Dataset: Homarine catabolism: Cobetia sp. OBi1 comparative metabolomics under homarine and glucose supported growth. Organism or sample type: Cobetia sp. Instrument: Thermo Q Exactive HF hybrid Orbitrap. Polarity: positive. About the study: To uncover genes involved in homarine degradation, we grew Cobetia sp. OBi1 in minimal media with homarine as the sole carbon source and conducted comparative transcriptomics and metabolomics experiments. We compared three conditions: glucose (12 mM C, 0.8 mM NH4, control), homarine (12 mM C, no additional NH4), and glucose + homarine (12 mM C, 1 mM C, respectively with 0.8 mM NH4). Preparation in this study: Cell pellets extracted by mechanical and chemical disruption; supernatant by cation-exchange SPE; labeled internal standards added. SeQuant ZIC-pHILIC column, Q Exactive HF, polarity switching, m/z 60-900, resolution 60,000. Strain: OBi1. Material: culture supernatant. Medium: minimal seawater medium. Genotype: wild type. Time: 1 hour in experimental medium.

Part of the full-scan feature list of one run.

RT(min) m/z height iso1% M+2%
8.84 708.511 2.2e4 - -
8.84 235.042 2.0e4 - -
8.84 383.115 1.9e4 - -
8.84 326.175 1.8e4 - -
8.84 167.093 1.6e4 - -
8.85 273.254 3.2e4 - -
8.85 213.160 2.6e4 - -
8.85 126.103 2.4e4 - -
8.85 106.075 1.9e4 - -
8.85 122.548 1.8e4 - -
8.85 159.113 1.8e4 - -
8.85 156.102 1.7e4 - -
8.87 213.060 1.2e5 - -
8.87 115.087 9.1e4 - -
8.87 84.045 7.7e4 - -
8.87 262.165 2.7e4 - -
8.87 154.087 1.6e4 - -
8.88 157.098 1.6e4 - -
8.90 130.050 8.2e4 - -
8.90 330.264 2.1e4 - -
8.90 202.217 1.6e4 - -
8.91 100.051 1.9e4 - -
8.91 139.076 1.6e4 - -
8.91 105.067 1.6e4 - -
8.93 399.191 4.3e4 - -
8.93 117.074 2.6e4 - -
8.93 257.153 2.4e4 - -
8.93 475.298 2.2e4 - -
8.93 75.096 1.9e4 - -
8.93 119.090 1.8e4 - -
8.93 162.090 1.8e4 - -
8.93 262.238 1.7e4 - -
8.93 156.139 1.7e4 - -
8.94 97.065 2.0e4 - -
8.94 130.062 1.8e4 - -
8.94 286.249 1.8e4 - -
8.96 275.992 7.9e4 - -
8.96 219.048 2.5e4 - -
8.96 514.091 2.4e4 - -
8.96 358.131 2.3e4 - -
